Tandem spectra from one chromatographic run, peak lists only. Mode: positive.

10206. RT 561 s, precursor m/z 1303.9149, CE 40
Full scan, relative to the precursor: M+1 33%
strong (>30%): 184.0735
medium (5-30%): 104.1074 125.0000 520.3398 784.5839 1303.9159
weak (<5%): 98.9847 185.0770 300.9663

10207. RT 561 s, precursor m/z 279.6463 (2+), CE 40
strong (>30%): 55.0550 67.0549 69.0705 81.0704 83.0861 95.0860 97.1015 109.1015 245.2265 263.2371
medium (5-30%): 57.0707 93.0704 107.0859 114.0917 119.0855 121.1014 123.1170 133.1015 135.1169 137.1326 149.1329 161.1323

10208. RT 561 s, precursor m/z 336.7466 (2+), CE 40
strong (>30%): 55.0550 67.0549 69.0705 81.0704 83.0861 95.0860 109.1015 131.0016 197.1194 213.4393 336.7471
medium (5-30%): 57.0342 79.0548 93.0703 97.1017 107.0858 121.1014 123.1171 149.0121 205.6326 263.2365 318.2104

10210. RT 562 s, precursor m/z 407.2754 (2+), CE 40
strong (>30%): 86.0969 124.9999 129.5244 157.5374 184.0734 240.0995 267.6469 313.2048 407.2747
medium (5-30%): 56.9655 104.1073 112.9912 120.5191 138.5296 148.5321 181.0260 268.1483 276.6521 295.1944 331.2154 336.2209 574.4507

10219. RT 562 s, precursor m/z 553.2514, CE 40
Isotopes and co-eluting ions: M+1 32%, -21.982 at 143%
strong (>30%): 198.9744 461.2039 553.2511
medium (5-30%): 124.9377

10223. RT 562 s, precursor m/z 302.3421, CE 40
strong (>30%): 216.0710

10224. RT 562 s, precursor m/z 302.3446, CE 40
strong (>30%): 214.1048

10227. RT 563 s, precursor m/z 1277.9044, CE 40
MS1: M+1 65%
strong (>30%): 184.0733
medium (5-30%): 125.0000 496.3395 782.5686 1277.9047
weak (<5%): 98.9846 104.1073

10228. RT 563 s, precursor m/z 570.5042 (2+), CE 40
strong (>30%): 291.2483 300.2535 320.2433 430.8764 431.3777
medium (5-30%): 89.0604 151.6204 160.6254 161.1264 169.6308 178.6361 184.0733 291.7495 300.7543 302.2335 309.2589 321.2449 371.2279 439.8824 440.3845 451.3900 570.5073

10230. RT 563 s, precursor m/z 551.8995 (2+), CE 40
strong (>30%): 86.0970 319.1945 321.2103 337.2051 339.2207 502.3293 504.3440
medium (5-30%): 95.0861 104.1074 125.0001 163.0158 184.0740 213.5578 320.1982 338.2083 340.2240 351.2212 353.2368 411.7701 412.2719 503.3327 505.3480

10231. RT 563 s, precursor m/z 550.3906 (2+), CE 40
strong (>30%): 86.0970 319.1945 337.2050 502.3293
medium (5-30%): 104.1075 125.0000 163.0156 184.0736 213.5275 320.1991 321.2104 338.2086 339.2208 351.2206 410.7622 443.2568 503.3326 504.3444
weak (<5%): 180.9583 360.2210 411.2633 411.7711

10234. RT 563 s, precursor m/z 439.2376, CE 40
strong (>30%): 299.2368 299.7386
medium (5-30%): 55.0550 160.1106 169.1159 300.2399
weak (<5%): 56.9655 69.0706 319.1939 337.2048

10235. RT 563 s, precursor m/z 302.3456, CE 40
strong (>30%): 216.0564 216.0842

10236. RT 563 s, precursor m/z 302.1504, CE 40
strong (>30%): 217.9371

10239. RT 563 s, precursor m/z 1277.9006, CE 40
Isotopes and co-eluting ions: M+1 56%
strong (>30%): 184.0734
medium (5-30%): 125.0000 496.3397 782.5687 1277.9053
weak (<5%): 98.9845

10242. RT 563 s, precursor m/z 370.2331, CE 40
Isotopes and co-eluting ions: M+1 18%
strong (>30%): 90.9771 302.2455
medium (5-30%): 303.2483
weak (<5%): 300.9516

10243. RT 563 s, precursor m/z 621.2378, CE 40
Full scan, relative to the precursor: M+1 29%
strong (>30%): 198.9746 461.2038 553.2516
medium (5-30%): 124.9375 215.2285 300.9741 554.2524
weak (<5%): 164.9311 215.2031 575.2269

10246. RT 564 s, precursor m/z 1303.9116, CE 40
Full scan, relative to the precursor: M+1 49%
strong (>30%): 184.0736
medium (5-30%): 104.1074 125.0001 213.8771 520.3406 784.5853 1303.9181
weak (<5%): 98.9845 185.0766

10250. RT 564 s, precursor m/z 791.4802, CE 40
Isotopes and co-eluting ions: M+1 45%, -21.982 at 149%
strong (>30%): 198.9744 791.4799
medium (5-30%): 124.9378 176.9923 216.9853
weak (<5%): 195.0035 461.2031

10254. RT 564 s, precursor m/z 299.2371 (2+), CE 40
strong (>30%): 159.6089 168.6142 299.2368
medium (5-30%): 55.0550 160.1107 169.1160 175.6223
weak (<5%): 56.9656 69.0705 140.5828 177.6195 180.1224 215.4530 238.1112 240.1273

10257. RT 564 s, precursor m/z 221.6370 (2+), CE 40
strong (>30%): 67.0549 81.0705 95.0860 109.1015
medium (5-30%): 55.0550 58.0659 69.0705 79.0548 83.0861 90.9771 93.0704 96.0894 107.0859 119.0857 121.1014 123.1170 133.1015 135.1170 137.1326 147.1169 203.1797 214.6800

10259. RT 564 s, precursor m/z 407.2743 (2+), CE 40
strong (>30%): 86.0970 125.0000 129.5245 157.5376 184.0735 240.0997 267.6471 313.2050 407.2759
medium (5-30%): 56.9655 104.1074 112.9912 138.5296 148.5322 181.0262 268.1486 276.6530 295.1945 314.2083 331.2155 336.2210 574.4506

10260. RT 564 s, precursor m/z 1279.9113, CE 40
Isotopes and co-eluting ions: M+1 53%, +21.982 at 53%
strong (>30%): 184.0736
medium (5-30%): 125.0001 496.3399 784.5846 1279.9150
weak (<5%): 98.9846 104.1075 185.0767

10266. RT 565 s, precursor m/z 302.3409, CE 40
strong (>30%): 217.5718

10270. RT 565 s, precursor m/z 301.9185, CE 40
strong (>30%): 213.9543

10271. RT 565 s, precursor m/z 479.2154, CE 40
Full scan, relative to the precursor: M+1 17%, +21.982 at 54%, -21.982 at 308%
strong (>30%): 124.9376 461.2039 479.2144
medium (5-30%): 142.9482 462.2072
weak (<5%): 198.9744 213.7714

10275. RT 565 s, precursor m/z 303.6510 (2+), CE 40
strong (>30%): 216.0227 216.0596 216.2921 216.3149 216.3362
medium (5-30%): 62.3833 216.2255 300.9423 300.9758

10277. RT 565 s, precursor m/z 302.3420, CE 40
strong (>30%): 215.3185

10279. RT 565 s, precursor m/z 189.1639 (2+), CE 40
strong (>30%): 189.1637
medium (5-30%): 81.0704 91.0547 93.0704 95.0860 105.0702 107.0859 119.0858 121.1014 133.1012 147.1168 161.1324
weak (<5%): 55.0550 67.0549 69.0705 79.0548 83.0858 109.1014 131.0851 135.1172 187.1478 215.7892

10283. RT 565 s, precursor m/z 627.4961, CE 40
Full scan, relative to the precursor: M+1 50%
strong (>30%): 320.2436 348.2385
medium (5-30%): 302.2336 318.2285 321.2473 338.2539 349.2394 366.2504
weak (<5%): 222.1355 300.2173 300.9754 316.2126 627.5001

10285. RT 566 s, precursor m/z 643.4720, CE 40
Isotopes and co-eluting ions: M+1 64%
strong (>30%): 318.2103 336.2211 364.2159
medium (5-30%): 84.9603 300.9586 316.1943 334.2057 365.2178
weak (<5%): 238.1124 332.1903 337.2227

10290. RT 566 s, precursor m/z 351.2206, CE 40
strong (>30%): 319.1924 337.2015
medium (5-30%): 56.9655 84.9601 110.9756 320.1971 323.2448 324.2211 338.2063 351.2171
weak (<5%): 71.9525 90.9771 128.9860 335.2102

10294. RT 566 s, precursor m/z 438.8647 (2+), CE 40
strong (>30%): 159.6089 168.6142 299.2369 299.7387 319.1943 337.2049
medium (5-30%): 160.1107 169.1160 175.6220 393.2310
weak (<5%): 177.6192 216.9361 351.2209

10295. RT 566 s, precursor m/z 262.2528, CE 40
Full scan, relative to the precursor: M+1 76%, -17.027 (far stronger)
strong (>30%): 67.0549 81.0704 95.0858 109.1014
medium (5-30%): 55.0550 69.0706 79.0548 83.0861 91.0547 93.0703 105.0702 107.0859 119.0857 121.1014 123.1169 133.1013 135.1169 137.1325 147.1169 149.1326 245.2265 262.2530

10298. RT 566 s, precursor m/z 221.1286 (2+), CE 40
strong (>30%): 81.0704 90.9771 95.0860 221.1287
medium (5-30%): 58.0659 67.0549 69.0706 93.0702 109.1015 121.1013 123.1170 137.1326 203.1794
weak (<5%): 55.0550 79.0548 83.0862 107.0858 119.0857 133.1014 135.1169 138.0912 147.1170

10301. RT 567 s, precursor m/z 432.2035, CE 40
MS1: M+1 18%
strong (>30%): 302.2452
medium (5-30%): 90.9771 299.2367 303.2483
weak (<5%): 158.9645 226.9520 227.9553 293.2383

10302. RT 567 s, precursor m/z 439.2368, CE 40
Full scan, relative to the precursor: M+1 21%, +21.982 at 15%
strong (>30%): 299.2369 319.1942 337.2047
medium (5-30%): 56.9655 299.7386 320.1980 338.2084 351.2205 393.2310
weak (<5%): 110.9757 160.1104 169.1158

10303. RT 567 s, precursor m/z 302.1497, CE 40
strong (>30%): 302.2451
weak (<5%): 300.9455 300.9887 302.1638

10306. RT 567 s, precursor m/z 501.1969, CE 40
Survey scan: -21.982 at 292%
strong (>30%): 164.9301 198.9744 501.1967
medium (5-30%): 62.9825 124.9377 220.9564 238.9671 461.2038
weak (<5%): 86.0969 90.9771 119.0078 148.9353 300.9615 325.2121

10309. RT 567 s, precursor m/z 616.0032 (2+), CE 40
strong (>30%): 93.0704 95.0860 336.7471
medium (5-30%): 91.0548 105.0706 107.0858 109.1015 119.0859 121.1014 123.1167 131.0013 131.0852 133.1013 135.1166 145.1007 147.1165 149.0120 173.1326 319.1943 337.2487 524.1761 597.4897

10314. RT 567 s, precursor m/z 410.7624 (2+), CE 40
strong (>30%): 86.0954 319.1944 337.2050 502.3292
medium (5-30%): 69.0691 81.0689 83.0845 86.1019 95.0843 97.0635 109.0633 125.0000 163.0156 184.0735 213.8214 320.1977 321.2107 338.2084 339.2212 351.2202 503.3325 504.3438

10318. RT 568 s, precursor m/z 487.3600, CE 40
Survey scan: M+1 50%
strong (>30%): 487.3611
medium (5-30%): 136.9312 154.9417 455.1863 473.1973
weak (<5%): 90.9771 172.9521 192.9583 210.9682 213.8430 213.8689 213.9042 213.9332 220.9352 228.9784 288.9234 300.9452 300.9860 319.1940 337.2039 350.8928 474.2011

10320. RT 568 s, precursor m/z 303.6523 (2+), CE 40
strong (>30%): 216.0129 216.0468 221.6599 221.6817 300.9615
medium (5-30%): 61.4246 144.3975 197.3338 216.0898

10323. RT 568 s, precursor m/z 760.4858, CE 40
strong (>30%): 184.0733
medium (5-30%): 86.0969 125.0000
weak (<5%): 60.0815

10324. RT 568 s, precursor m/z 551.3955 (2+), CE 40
strong (>30%): 374.2575 374.7592
medium (5-30%): 81.0705 95.0860 131.0016 149.0121 197.1193 319.1944 337.2048
weak (<5%): 320.1979 502.3286

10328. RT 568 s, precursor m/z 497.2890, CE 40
strong (>30%): 184.0733
medium (5-30%): 86.0969 124.9999 185.0769 497.2855
weak (<5%): 60.0815 87.1002

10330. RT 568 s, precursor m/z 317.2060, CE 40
strong (>30%): 317.2077
medium (5-30%): 56.9655 71.9525 97.9680 110.9756 128.9861 214.0926
weak (<5%): 62.9824 72.9604 84.9603 105.0017 115.9787 119.0169 124.9910 137.0271 143.0014 153.0224 171.0329 185.0480 227.0954 239.0940 279.1257

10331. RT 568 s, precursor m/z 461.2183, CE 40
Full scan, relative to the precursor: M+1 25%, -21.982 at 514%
strong (>30%): 198.9892 387.1817
medium (5-30%): 124.9378 166.9630 325.2018 388.1857
weak (<5%): 97.0267 415.2139

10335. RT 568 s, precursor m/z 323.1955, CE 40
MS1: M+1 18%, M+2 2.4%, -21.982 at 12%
strong (>30%): 323.1956
weak (<5%): 214.9736 214.9952 300.9677

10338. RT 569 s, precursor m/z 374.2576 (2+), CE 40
strong (>30%): 319.1944 374.2575
medium (5-30%): 56.9655 67.0549 69.0705 81.0704 95.0860 131.0016 149.0121 197.1194 243.1431 320.1978 337.2048
weak (<5%): 55.0550 79.0547 83.0861 93.0703 109.1014 112.9912 214.1082 337.2721 393.2300

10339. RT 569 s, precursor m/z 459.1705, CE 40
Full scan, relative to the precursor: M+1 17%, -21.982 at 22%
strong (>30%): 323.1955
medium (5-30%): 57.0707 90.9771 146.9818 313.2737 324.1989
weak (<5%): 71.0862 391.1829

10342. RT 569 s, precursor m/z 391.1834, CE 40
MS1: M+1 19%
strong (>30%): 323.1957
medium (5-30%): 324.1991
weak (<5%): 90.9772

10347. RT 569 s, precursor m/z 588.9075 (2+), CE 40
strong (>30%): 86.0969 319.1944 337.2048 339.2207 502.3289 503.3324 504.3434
medium (5-30%): 125.0000 163.0155 184.0736 320.1980 321.2098 338.2084 351.2206 411.2634 411.7690 412.2714 505.3475 521.1410
weak (<5%): 95.0860 410.7617 443.2551

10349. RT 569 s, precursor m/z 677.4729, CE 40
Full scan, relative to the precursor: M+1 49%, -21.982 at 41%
strong (>30%): 323.1958
medium (5-30%): 214.7547 300.9635 324.1981 603.4250 677.4633
weak (<5%): 377.2645

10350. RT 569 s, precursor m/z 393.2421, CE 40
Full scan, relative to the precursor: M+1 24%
strong (>30%): 319.1944 337.2049
medium (5-30%): 56.9648 110.9757 320.1976 351.2203
weak (<5%): 71.9517 128.9859 338.2090

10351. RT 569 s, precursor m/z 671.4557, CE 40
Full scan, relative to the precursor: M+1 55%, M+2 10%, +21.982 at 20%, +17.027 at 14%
strong (>30%): 317.1783
medium (5-30%): 56.9656 319.1944 335.1893 337.2049 393.2308
weak (<5%): 110.9757 318.1823 671.4533

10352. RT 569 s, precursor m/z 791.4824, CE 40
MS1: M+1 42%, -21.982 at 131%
strong (>30%): 198.9744 791.4797
medium (5-30%): 124.9378 176.9925 213.9573 216.9853
weak (<5%): 86.0966 300.9545 437.2035 461.2015

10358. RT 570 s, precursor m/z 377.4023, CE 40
strong (>30%): 213.7399
medium (5-30%): 300.9608

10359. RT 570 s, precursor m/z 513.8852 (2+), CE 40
strong (>30%): 374.2577 374.7594
medium (5-30%): 81.0705 95.0860 131.0017 149.0123 197.1193 319.1945 337.2057
weak (<5%): 93.0703 109.1016 320.1985 375.2615 377.2675

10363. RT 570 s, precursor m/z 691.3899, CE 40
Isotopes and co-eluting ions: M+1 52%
strong (>30%): 323.1958
medium (5-30%): 213.7815 324.1994 623.4024
weak (<5%): 184.0750 213.7554 300.9734

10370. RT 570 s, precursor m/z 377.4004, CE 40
strong (>30%): 300.9523

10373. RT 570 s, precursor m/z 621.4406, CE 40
strong (>30%): 319.1945 337.2050 393.2312
medium (5-30%): 56.9655 198.9749 216.2227 351.2207
weak (<5%): 110.9756 216.1962 320.1982 461.2040 553.2543

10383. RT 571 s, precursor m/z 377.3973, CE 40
strong (>30%): 214.6663 214.6932 300.9647

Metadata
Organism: Triticum aestivum
Instrument: Thermo Q Exactive HF-X Orbitrap
Strain: Zhoumai 22
Method: positive polarity, C18
Extract: 80% methanol
Material: grain
Sample: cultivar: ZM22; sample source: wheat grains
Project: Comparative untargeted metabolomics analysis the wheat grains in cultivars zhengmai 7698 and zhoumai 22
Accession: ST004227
